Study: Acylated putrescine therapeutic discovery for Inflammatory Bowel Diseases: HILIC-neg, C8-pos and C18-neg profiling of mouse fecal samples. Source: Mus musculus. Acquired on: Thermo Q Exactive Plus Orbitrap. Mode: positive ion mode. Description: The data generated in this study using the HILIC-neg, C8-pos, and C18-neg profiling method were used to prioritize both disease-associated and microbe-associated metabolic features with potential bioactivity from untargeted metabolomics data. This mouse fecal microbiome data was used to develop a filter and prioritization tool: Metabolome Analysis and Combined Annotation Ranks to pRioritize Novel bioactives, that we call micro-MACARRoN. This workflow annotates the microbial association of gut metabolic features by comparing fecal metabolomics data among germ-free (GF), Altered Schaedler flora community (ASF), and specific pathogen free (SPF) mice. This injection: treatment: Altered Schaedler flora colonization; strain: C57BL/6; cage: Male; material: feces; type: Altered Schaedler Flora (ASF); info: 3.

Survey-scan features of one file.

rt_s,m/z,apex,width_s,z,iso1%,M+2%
42,491.148,2.8e5,3,-,-,-
42,332.217,2.7e5,3,-,-,-
42,327.155,2.7e5,3,-,-,-
42,417.234,2.7e5,2,-,-,-
42,336.144,2.7e5,3,-,-,-
42,260.149,2.6e5,5,-,-,-
42,264.217,2.6e5,3,-,-,-
42,291.170,2.6e5,3,-,-,-
42,328.186,2.6e5,4,-,-,-
42,395.228,2.6e5,3,-,-,-
42,271.165,2.6e5,5,-,-,-
42,354.213,2.5e5,5,-,-,-
42,417.154,2.5e5,3,-,-,-
42,417.200,2.5e5,3,-,-,-
42,324.144,2.5e5,5,-,-,-
42,320.160,2.4e5,2,-,-,-
42,437.170,2.4e5,3,-,-,-
42,388.186,2.3e5,4,-,-,-
42,306.133,2.2e5,2,-,-,-
42,284.110,2.2e5,8,-,-,-
42,415.219,2.2e5,2,-,-,-
42,346.176,2.2e5,2,-,-,-
42,302.134,2.2e5,10,-,-,-
42,434.227,2.1e5,5,-,-,-
42,282.133,2.1e5,4,-,-,-
42,354.183,2.1e5,2,-,-,-
42,499.254,9.1e5,5,-,-,-
42,458.296,5.0e5,3,-,-,-
42,444.280,4.8e5,3,-,-,-
42,258.206,4.6e5,3,-,-,-
42,498.260,4.4e5,4,-,-,-
42,454.232,3.6e5,4,-,-,-
42,364.186,3.5e5,5,-,-,-
42,265.143,3.2e5,4,-,-,-
42,234.133,3.2e5,4,-,-,-
42,353.170,3.2e5,4,-,-,-
42,380.181,2.9e5,4,-,-,-
42,585.312,2.9e5,3,-,-,-
42,465.270,2.9e5,3,-,-,-
42,349.139,2.9e5,5,-,-,-
42,346.212,2.8e5,3,-,-,-
42,362.171,2.8e5,3,-,-,-
42,342.202,2.7e5,3,-,-,-
42,332.170,2.5e5,5,-,-,-
42,584.357,2.5e5,2,-,-,-
42,305.149,2.4e5,5,-,-,-
42,387.175,2.3e5,5,-,-,-
42,287.160,2.2e5,5,-,-,-
42,255.122,2.2e5,4,-,-,-
42,314.171,2.2e5,2,-,-,-
42,315.155,2.1e5,3,-,-,-
42,343.186,2.1e5,2,-,-,-
43,621.312,1.2e6,4,1,37,-
43,661.305,1.0e6,3,-,-,-
43,571.274,7.5e5,3,1,53,-
43,563.321,6.6e5,3,-,-,-
43,555.279,5.2e5,4,-,-,-
43,336.201,5.1e5,5,-,-,-
43,227.128,4.6e5,5,-,-,-
43,348.201,4.3e5,5,-,-,-
43,585.291,4.0e5,6,-,-,-
43,229.104,3.8e5,5,-,-,-
43,384.223,3.7e5,3,-,-,-
43,342.166,3.4e5,4,-,-,-
43,419.191,3.3e5,4,-,-,-
43,286.176,3.3e5,4,-,-,-
43,390.212,3.3e5,3,-,-,-
43,326.160,3.2e5,4,-,-,-
43,409.244,3.2e5,3,-,-,-
43,450.234,2.7e5,3,-,-,-
43,308.160,2.6e5,4,-,-,-
43,404.217,2.5e5,3,-,-,-
43,376.223,2.4e5,3,-,-,-
43,280.138,2.3e5,6,-,-,-
43,226.191,2.2e5,1,-,-,-
43,244.154,2.1e5,5,-,-,-
43,643.294,6.9e5,4,1,37,-
43,283.115,4.4e5,6,-,-,-
43,567.281,3.8e5,5,-,-,-
43,472.312,3.6e5,3,-,-,-
43,334.186,3.3e5,5,-,-,-
43,516.337,2.8e5,3,-,-,-
43,394.197,2.8e5,4,-,-,-
43,385.219,2.6e5,5,-,-,-
43,625.284,3.1e5,3,-,-,-
43,901.363,3.1e5,3,-,-,-
43,383.204,2.5e5,5,-,-,-
43,673.341,2.3e5,2,-,-,-
43,269.137,2.1e5,4,-,-,-
43,331.173,2.1e5,3,-,-,-
43,238.107,2.0e5,9,-,-,-
44,273.123,1.2e6,5,1,23,-
44,511.290,5.7e5,3,-,-,-
44,274.165,4.2e5,5,-,-,-
44,370.243,3.9e5,4,-,-,-
44,651.360,3.3e5,3,-,-,-
44,392.217,3.0e5,5,-,-,-
44,231.045,2.9e5,6,-,-,-
44,500.257,2.8e5,4,-,-,-
44,400.269,2.7e5,3,-,-,-
44,316.175,2.7e5,3,-,-,-
44,376.233,2.6e5,3,-,-,-
44,240.069,2.5e5,4,-,-,-
44,466.316,2.4e5,2,-,-,-
44,242.175,2.2e5,2,-,-,-
44,489.307,5.0e5,4,-,-,-
44,412.236,4.0e5,3,-,-,-
44,287.147,7.3e5,3,-,-,-
44,309.190,2.4e5,3,-,-,-
44,428.285,4.2e5,3,-,-,-
44,244.191,2.9e5,3,-,-,-
44,313.163,2.6e5,3,-,-,-
44,341.156,2.6e5,7,-,-,-
44,297.131,2.5e5,5,-,-,-
44,369.225,2.5e5,2,-,-,-
45,318.191,3.5e5,4,-,-,-
45,267.120,3.0e5,5,-,-,-
45,285.131,2.8e5,5,-,-,-
45,486.327,2.6e5,2,-,-,-
45,241.104,2.3e5,6,-,-,-
45,225.110,2.1e5,5,-,-,-
45,339.141,2.0e5,4,-,-,-
45,345.189,8.1e5,3,-,-,-
45,603.302,4.5e5,3,-,-,-
45,251.185,3.6e5,3,-,-,-
45,271.115,3.2e5,6,-,-,-
45,239.089,2.7e5,5,-,-,-
45,340.233,7.6e5,3,1,15,-
45,265.164,6.0e5,4,-,-,-
45,251.125,5.0e5,6,-,-,-
45,238.141,3.9e5,2,-,-,-
45,381.248,3.3e5,2,-,-,-
45,249.110,3.2e5,6,-,-,-
45,527.247,2.8e5,2,-,-,-
45,403.230,2.8e5,2,-,-,-
45,367.209,2.7e5,5,-,-,-
45,348.097,2.5e5,6,-,-,-
45,384.259,2.4e5,3,-,-,-
45,442.301,2.3e5,2,-,-,-
45,335.094,2.2e5,4,-,-,-
45,398.275,1.1e6,3,1,19,-
45,527.158,3.2e5,5,-,-,-
45,329.157,2.6e5,4,-,-,-
45,252.157,2.2e5,3,-,-,-
46,295.105,2.8e5,6,-,-,-
46,437.126,2.8e5,5,-,-,-
46,456.316,2.3e5,3,-,-,-
46,244.079,8.5e5,6,1,11,-
46,311.121,6.7e5,5,-,-,-
46,363.068,2.9e5,6,-,-,-
46,365.105,2.8e5,5,-,-,-
46,327.116,2.9e5,5,-,-,-
130,252.045,3.3e5,131,-,-,-
147,246.206,2.6e5,30,-,-,-
148,247.057,2.0e5,7,-,-,-
148,237.074,8.8e5,158,-,-,-
148,278.232,4.7e5,30,-,-,-
149,449.153,7.8e5,133,-,-,-
151,413.120,2.9e5,7,1,24,-
152,613.281,3.1e5,24,-,-,-
153,476.194,4.1e5,6,-,-,-
155,468.248,7.6e5,6,1,29,-
155,490.230,5.7e5,5,1,30,6
160,481.194,5.5e5,5,1,28,6
165,521.158,3.0e5,4,1,27,-
166,238.067,3.8e5,158,-,-,-
169,457.146,3.4e5,5,-,-,-
169,435.165,2.1e5,5,1,24,-
170,447.237,4.6e5,7,1,20,-
170,452.192,3.9e5,7,-,-,-
170,439.197,4.4e5,4,1,25,-
170,443.167,2.2e5,4,-,-,-
173,265.164,3.8e5,11,-,-,-
173,287.146,2.4e5,11,-,-,-
174,273.123,7.1e5,12,1,18,-
174,295.105,8.0e5,12,1,16,-
176,437.170,2.7e5,3,1,25,-
177,689.267,3.1e5,4,1,32,11
177,410.174,2.2e5,4,1,22,-
178,502.231,2.3e5,4,1,26,-
179,480.249,2.3e5,4,1,40,-
179,639.323,1.1e6,9,1,35,-
179,306.263,3.9e5,6,-,-,-
180,403.162,1.0e6,4,1,24,4
180,381.179,3.9e5,4,1,28,-
180,441.152,3.6e5,4,1,27,-
180,401.159,3.0e5,4,1,21,-
181,469.244,5.0e5,3,1,21,-
181,533.296,4.6e5,10,-,-,-
181,309.190,2.4e5,6,-,-,-
181,255.112,2.2e5,5,1,20,-
182,318.191,3.1e5,16,-,-,-
182,535.275,3.8e5,6,-,-,-
182,843.356,3.3e5,3,1,55,14
182,384.222,2.5e5,5,-,-,-
183,479.157,7.3e5,4,1,28,6
184,598.335,4.4e5,5,-,-,-
184,550.295,3.5e5,5,1,19,-
184,270.170,3.5e5,5,-,-,-
185,549.291,1.1e6,6,-,-,-
